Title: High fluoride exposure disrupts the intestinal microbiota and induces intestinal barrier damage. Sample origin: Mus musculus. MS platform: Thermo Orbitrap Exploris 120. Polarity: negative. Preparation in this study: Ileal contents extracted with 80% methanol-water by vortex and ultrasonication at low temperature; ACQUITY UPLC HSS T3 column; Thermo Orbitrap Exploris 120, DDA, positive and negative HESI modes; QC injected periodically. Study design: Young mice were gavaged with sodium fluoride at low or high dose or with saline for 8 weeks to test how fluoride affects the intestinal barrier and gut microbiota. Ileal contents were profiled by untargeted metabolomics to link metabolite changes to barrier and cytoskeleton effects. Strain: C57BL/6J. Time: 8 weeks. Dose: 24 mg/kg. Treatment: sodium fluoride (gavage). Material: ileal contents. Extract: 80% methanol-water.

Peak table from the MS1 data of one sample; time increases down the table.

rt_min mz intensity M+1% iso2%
5.23 283.1909 7.0e5 - -
5.23 917.4735 6.5e5 48 -
5.24 596.3220 3.3e6 40 9
5.24 536.3374 1.4e6 - -
5.24 731.2727 8.5e5 46 -
5.24 439.1787 4.2e6 25 -
5.24 239.1284 1.0e6 - -
5.24 495.2959 9.0e5 31 -
5.24 316.7783 5.9e5 - -
5.24 70.1503 5.1e5 - -
5.25 925.6517 6.2e5 49 -
5.25 482.2937 3.8e6 28 -
5.25 400.1469 1.7e6 28 -
5.25 349.2143 1.5e6 19 28
5.25 413.1637 8.2e5 28 -
5.25 353.2323 5.4e5 - -
5.25 417.1947 1.1e6 - -
5.25 352.2484 8.1e5 - -
5.25 427.2154 5.8e5 - -
5.26 487.3061 2.1e6 29 -
5.26 645.3632 2.0e6 45 -
5.26 441.3002 1.4e6 28 -
5.26 438.2617 1.2e6 24 -
5.26 449.3262 7.5e5 32 -
5.26 381.1729 4.0e6 31 -
5.26 437.3487 3.2e6 24 -
5.26 587.2674 5.8e5 37 -
5.26 938.7190 5.7e5 68 -
5.26 402.1436 5.5e5 - -
5.27 307.1908 2.4e6 24 -
5.27 538.3167 1.8e6 - -
5.27 497.3010 1.7e6 29 -
5.27 413.2551 1.0e6 - -
5.27 362.2360 6.8e5 - -
5.27 717.4929 6.2e5 54 -
5.27 469.2950 2.8e6 30 -
5.27 357.2273 2.4e6 23 -
5.27 531.3298 1.3e6 37 -
5.27 459.1521 1.1e6 21 42
5.27 420.2416 6.7e5 - -
5.27 569.2207 5.7e5 - -
5.28 663.3376 9.5e5 - -
5.28 412.2518 3.5e6 - -
5.28 293.1783 2.0e6 17 -
5.28 194.0819 1.7e6 12 -
5.28 445.2948 5.7e5 - -
5.28 538.3513 5.6e5 - -
5.28 558.3064 5.6e5 - -
5.28 509.3472 5.2e5 39 -
5.29 117.9284 4.1e6 - -
5.29 277.7695 1.2e6 - -
5.29 719.5090 7.5e5 - -
5.29 502.3530 7.3e5 25 -
5.29 355.2119 5.2e5 - -
5.29 623.4517 4.0e6 43 12
5.29 333.2064 3.3e6 21 -
5.29 583.2361 2.9e6 48 9
5.29 442.0893 1.4e6 23 102
5.29 279.7666 1.2e6 - -
5.29 331.1909 1.2e6 30 -
5.29 703.5133 1.2e6 49 -
5.29 207.8363 5.9e5 - -
5.29 967.6283 5.3e5 - -
5.29 476.0572 5.1e5 - -
5.30 234.8194 7.9e5 - -
5.30 583.3479 5.9e5 41 -
5.30 409.1521 5.2e5 - -
5.30 536.3371 1.4e6 55 -
5.30 455.2463 9.8e5 - -
5.30 485.2897 9.6e5 - -
5.31 372.2301 1.8e6 25 26
5.31 454.1893 1.1e6 36 -
5.31 205.8393 6.8e5 - -
5.31 739.3353 6.3e5 62 -
5.31 553.3016 5.9e5 33 -
5.32 433.2221 2.3e6 28 -
5.32 460.3061 1.3e6 28 -
5.32 621.3996 5.2e5 39 -
5.33 345.2095 1.6e6 21 -
5.33 607.3478 6.8e5 33 -
5.33 117.9284 3.6e6 - -
5.33 300.1235 8.5e5 24 -
5.33 457.2571 5.6e5 29 -
5.33 779.5454 1.1e6 56 24
5.33 419.2559 5.7e5 - -
5.34 430.1211 1.9e6 24 31
5.34 379.2094 1.7e6 23 -
5.34 425.2453 1.5e6 26 35
5.34 663.3376 1.4e6 38 -
5.34 489.1941 1.3e6 39 -
5.34 649.3582 1.2e6 44 -
5.34 374.2169 8.8e5 22 -
5.34 350.2328 8.5e5 25 -
5.34 413.1473 6.2e5 - -
5.34 507.2046 6.1e5 - -
5.34 412.1493 2.3e6 - -
5.34 472.0635 1.8e6 - -
5.34 474.0603 1.7e6 27 -
5.34 394.1445 7.8e5 - -
5.35 781.5223 1.6e6 67 -
5.35 541.2825 7.5e5 - -
5.35 438.2618 2.2e6 26 -
5.35 783.5395 1.9e6 49 15
5.35 327.2170 1.8e6 18 -
5.35 571.2366 1.3e6 41 -
5.35 569.2200 1.2e6 50 -
5.35 861.5870 9.3e5 51 23
5.35 859.5722 7.4e5 46 -
5.36 491.3006 6.0e5 - -
5.36 483.2960 5.3e5 - -
5.36 457.2953 1.5e6 - -
5.36 445.2950 1.1e6 24 -
5.37 558.2157 1.4e6 48 -
5.37 424.3059 2.8e6 24 -
5.37 279.1596 1.5e6 18 -
5.37 455.2787 1.5e6 39 -
5.37 387.2531 1.1e6 - -
5.37 291.1959 6.8e5 - -
5.37 433.2586 6.6e5 30 -
5.38 498.1903 1.6e6 36 -
5.38 558.3061 9.8e5 39 -
5.38 495.2958 1.8e6 30 -
5.39 449.2902 1.1e6 33 -
5.39 325.1836 9.4e5 - -
5.40 639.4105 2.7e6 37 9
5.40 495.3317 1.6e6 31 -
5.40 476.2777 7.4e5 28 -
5.40 584.3200 6.3e5 - -
5.40 449.3263 1.5e6 31 -
5.40 410.1756 7.1e5 28 -
5.41 581.3104 1.0e6 46 -
5.41 339.1656 1.2e6 22 -
5.41 444.3321 9.9e5 23 -
5.41 427.3210 8.4e5 31 -
5.41 315.2534 7.0e5 26 -
5.41 297.2065 6.9e5 - -
5.41 564.3304 6.8e5 40 -
5.42 447.3108 8.5e5 33 -
5.42 345.1828 1.7e6 21 28
5.42 336.2254 1.5e6 - -
5.42 347.1986 1.5e6 - -
5.42 355.2116 5.5e5 - -
5.42 729.2570 5.4e5 59 -
5.43 117.9284 4.2e6 - -
5.43 569.2203 2.3e6 42 -
5.43 701.4983 2.0e6 54 -
5.43 577.3635 1.5e6 39 -
5.43 409.1315 1.4e6 32 -
5.43 285.2065 1.3e6 21 -
5.43 703.5129 9.9e5 49 -
5.43 493.3158 8.8e5 27 -
5.43 660.3632 5.2e5 47 -
5.43 861.5875 3.3e6 59 -
5.43 825.5864 1.6e6 61 18
5.43 539.2151 1.0e6 - -
5.43 453.3010 9.9e5 28 -
5.43 727.5137 8.9e5 48 -
5.43 499.3066 7.3e5 33 -
5.43 799.5709 7.3e5 54 -
5.43 510.1841 7.1e5 - -
5.43 441.1943 6.2e5 - -
5.44 87.0648 2.8e6 - -
5.44 805.5584 2.8e6 51 15
5.44 427.2609 2.1e6 35 35
5.44 509.2204 1.7e6 42 -
5.44 591.1349 1.5e6 51 18
5.44 87.1763 1.4e6 - -
5.44 819.5530 9.6e5 53 60
5.44 492.2779 8.9e5 - -
5.44 857.5969 8.2e5 67 20
5.44 784.5440 7.3e5 - -
5.44 845.5914 5.5e5 54 -
5.44 87.0630 5.2e5 - -
5.44 554.3439 6.2e5 - -
5.44 489.2145 5.2e5 - -
5.45 117.9284 4.1e6 - -
5.45 91.0035 3.4e6 - -
5.45 781.5613 9.3e5 51 -
5.45 520.3019 7.4e5 - -
5.45 371.1987 5.8e5 - -
5.45 814.5501 5.2e5 - -
5.45 537.2148 5.2e5 - -
5.45 422.2571 2.4e6 22 -
5.45 214.8589 6.5e5 - -
5.46 833.5917 8.9e5 48 -
5.47 441.3001 2.4e6 35 -
5.47 487.3056 1.3e6 37 -
5.47 539.3211 9.7e5 - -
5.47 633.3635 2.7e6 36 12
5.47 476.2775 1.8e6 27 -
5.47 626.3326 6.9e5 35 -
5.47 580.3266 6.8e5 37 -
5.48 609.3635 2.9e6 35 10
5.48 538.3527 1.4e6 49 11
5.48 585.2515 8.5e5 - -
5.48 523.3629 6.3e5 42 -
5.48 337.2380 1.2e6 25 -
5.48 531.3319 1.0e6 34 -
5.48 456.2745 7.6e5 24 -
5.49 564.3299 4.2e6 29 -
5.49 558.3060 9.9e5 32 -
5.49 361.2381 8.3e5 - -
5.49 315.2533 2.9e6 21 -
5.49 371.2541 2.7e6 24 -
5.49 449.2895 8.8e5 - -
5.50 459.2717 2.1e6 - -
5.50 471.1794 9.7e5 27 -
5.50 552.1265 7.0e5 - -
5.50 554.1235 6.8e5 - -
5.50 910.6159 6.8e5 53 -
5.50 877.6195 2.0e6 53 21
5.50 592.1368 1.0e6 - -
5.50 799.5698 9.1e5 - -
5.50 677.2991 9.0e5 45 -
5.50 763.5454 8.4e5 62 -
5.50 907.5944 5.2e5 57 -
5.50 707.5443 5.2e5 - -
5.51 577.3736 3.7e6 34 8
5.51 969.6659 2.5e6 52 27
5.51 489.2152 2.0e6 28 -
5.51 430.2615 1.9e6 17 -
5.51 517.3169 1.5e6 27 51
5.51 904.5936 1.3e6 59 -
5.51 87.2877 1.1e6 - -
5.51 571.2359 9.4e5 55 -
5.51 875.6044 5.9e5 51 -
5.51 784.5431 1.8e6 - -
5.51 87.0629 1.3e6 - -
5.51 393.1365 1.2e6 33 -
5.51 454.2800 1.0e6 - -
5.51 780.5446 8.0e5 - -
5.51 883.4997 6.6e5 71 70
5.51 329.1881 6.2e5 - -
5.51 795.5772 5.2e5 58 -
5.51 866.5011 5.1e5 67 -
5.52 101.9335 4.0e6 - -
5.52 805.5582 3.3e6 60 23
5.52 857.5956 2.4e6 64 19
5.52 520.3013 7.8e5 - -
5.52 77.9448 7.4e5 - -
5.52 532.2094 6.5e5 - -
5.52 601.4679 6.2e5 - -
5.52 194.9055 5.6e5 - -
5.52 345.1827 3.0e6 20 35
5.52 428.1056 1.4e6 25 23
5.52 900.6459 6.2e5 61 -
5.52 355.2116 6.1e5 - -
5.52 591.3522 5.6e5 - -
5.52 619.4211 5.4e5 - -
5.52 507.2042 5.1e5 - -
5.53 470.0479 1.8e6 25 88
5.53 489.1936 1.5e6 31 -
5.53 217.8535 1.5e6 - -
5.53 583.3262 1.3e6 36 -
5.53 425.2456 1.0e6 31 -
5.53 209.1178 6.4e5 - -
5.53 118.9325 5.7e5 - -
5.53 800.5743 5.6e5 - -
5.53 591.1348 2.4e6 - -
5.53 460.2751 6.0e5 - -
5.53 720.5126 5.1e5 - -
5.54 531.2028 8.8e5 - -
5.54 510.1850 8.8e5 - -
5.54 539.2134 1.2e6 - -
5.54 831.5758 9.6e5 80 27
5.55 719.5089 8.3e5 - -
5.55 253.1804 7.9e5 - -
5.55 337.2377 2.0e6 19 -
5.55 440.2793 1.8e6 30 -
5.55 295.2272 3.0e6 18 -
5.55 515.2057 2.3e6 38 10
5.55 540.2038 6.6e5 - -
5.55 485.2908 6.1e5 - -
5.56 452.2773 1.1e6 - -
5.56 439.2828 7.9e5 - -
5.56 295.1396 5.5e5 - -
5.56 911.6390 2.9e6 58 22
5.56 456.2754 1.9e6 29 -
5.56 615.3163 1.6e6 31 -
5.56 574.2148 1.2e6 47 39
5.56 556.2009 9.7e5 36 -
5.56 349.2374 9.4e5 23 -
5.56 616.1575 9.2e5 47 102
5.56 316.7783 5.9e5 - -
5.57 361.2375 1.1e6 - -
5.57 523.3032 1.1e6 - -
5.57 422.2900 6.7e5 37 -
5.57 603.2460 5.8e5 - -
5.57 773.5343 5.4e5 55 -
5.57 604.2935 1.3e6 41 -
5.57 765.5280 7.4e5 64 -
5.57 458.3355 5.1e5 - -
5.58 540.3301 4.2e6 24 8
5.58 574.3290 6.6e5 40 -
5.59 638.2779 2.4e6 56 15
5.59 481.3064 2.1e6 25 -
5.59 479.3373 6.1e5 - -
5.59 277.1440 5.7e5 - -
5.60 473.3268 5.2e5 34 -
5.60 418.2954 2.3e6 25 -
5.60 495.3321 1.2e6 34 -
5.60 449.3264 1.1e6 32 -
5.60 576.3304 7.7e5 32 -
5.60 518.2206 5.2e5 32 -
5.61 611.3792 8.0e5 37 -
5.61 411.1472 6.2e5 32 -
5.61 117.9284 3.3e6 - -
5.61 623.3790 2.2e6 38 10
5.61 371.1521 1.6e6 22 -
5.61 699.3794 8.8e5 30 -
5.61 647.3430 7.2e5 53 66
5.61 617.3322 6.8e5 38 -
5.61 390.1260 5.8e5 - -
5.62 469.2953 2.8e6 34 -
5.62 467.2797 2.3e6 29 -
5.62 513.2861 8.4e5 - -
5.62 341.2437 1.5e6 17 -
5.62 579.3894 7.1e5 37 -
5.62 458.2902 5.2e5 26 -
5.63 577.3737 1.2e6 42 -
5.63 483.3218 1.2e6 30 -
5.63 190.9280 6.3e5 - -
5.63 565.3373 5.5e5 - -
5.63 383.3522 6.2e5 - -
5.64 508.3548 9.3e5 - -
5.64 606.5093 5.5e5 38 -
5.64 447.3107 1.6e6 27 -
5.64 199.8506 5.7e5 - -
5.65 493.3162 1.6e6 29 -
5.65 552.2027 1.0e6 33 -
5.66 575.3581 2.8e6 36 -
5.66 479.2908 1.0e6 - -
5.66 173.9258 5.7e5 - -
5.67 91.0035 2.7e6 - -
5.67 601.3368 5.4e5 50 -
5.67 608.3177 5.0e5 33 -
5.67 546.3208 1.6e6 33 -
5.67 598.3349 6.5e5 29 -
5.68 530.3009 1.6e6 32 35
5.68 640.2553 1.1e6 37 -
5.68 581.3321 1.1e6 40 -
5.68 612.2599 3.6e6 35 13
5.68 153.8682 2.8e6 - -
5.69 155.8653 1.7e6 - -
5.69 964.6280 5.7e5 52 -
5.69 765.5291 3.6e6 57 18
5.69 363.2142 2.7e6 21 -
5.69 378.1493 2.6e6 30 -
5.69 569.2202 2.5e6 46 11
5.69 393.1573 1.3e6 18 -
5.69 339.2531 7.2e5 22 -
5.69 703.5130 6.0e5 61 -
5.69 693.3869 5.4e5 - -
5.69 277.2165 5.3e5 - -
5.70 456.0684 3.3e6 25 86
5.70 687.5192 1.8e6 47 20
5.70 557.4411 1.7e6 38 10
5.70 420.0917 1.1e6 19 70
5.70 341.2324 1.1e6 28 -
5.70 613.4435 1.0e6 58 -
5.70 495.0776 6.3e5 32 -
5.70 645.3808 5.2e5 - -
5.70 73.8075 5.1e5 - -
5.70 460.0620 7.8e5 36 -
5.70 436.1552 5.3e5 42 -
5.70 561.1947 5.4e5 43 -
5.71 293.2115 1.1e6 - -
5.71 478.2722 1.0e6 25 27
5.71 427.2844 5.2e5 29 -
5.71 355.2592 5.0e5 - -
5.72 508.2362 1.3e6 24 -
5.72 583.3264 1.0e6 30 -
5.72 731.2721 6.4e5 47 -
5.72 471.3108 3.4e6 29 4
5.73 443.1556 7.7e5 29 30
5.73 637.3944 7.2e5 48 -
5.73 425.3051 1.1e6 27 -
5.73 379.2033 9.5e5 28 30
5.73 583.2364 7.4e5 43 -
5.74 529.2215 2.3e6 34 -
5.74 355.2035 7.4e5 - -
5.74 451.2853 6.4e5 - -
5.74 419.1521 5.9e5 - -
5.74 575.2264 5.2e5 36 -
5.75 497.2896 8.7e5 - -
5.75 91.0035 2.6e6 - -
5.75 316.7783 5.5e5 - -
5.76 453.3007 1.5e6 31 -
5.76 469.3313 7.1e5 36 -
5.76 607.3687 5.1e5 27 -
5.77 475.3058 1.6e6 32 -
5.77 719.5091 7.7e5 55 -
5.77 911.6388 6.5e5 70 -
5.77 523.3046 5.5e5 - -
5.77 616.1588 5.4e5 34 87
5.77 617.3684 7.6e5 37 -
5.78 91.0035 2.3e6 - -
5.78 480.2878 9.1e5 31 41
5.78 355.2267 6.6e5 - -
5.78 271.2273 5.8e5 - -
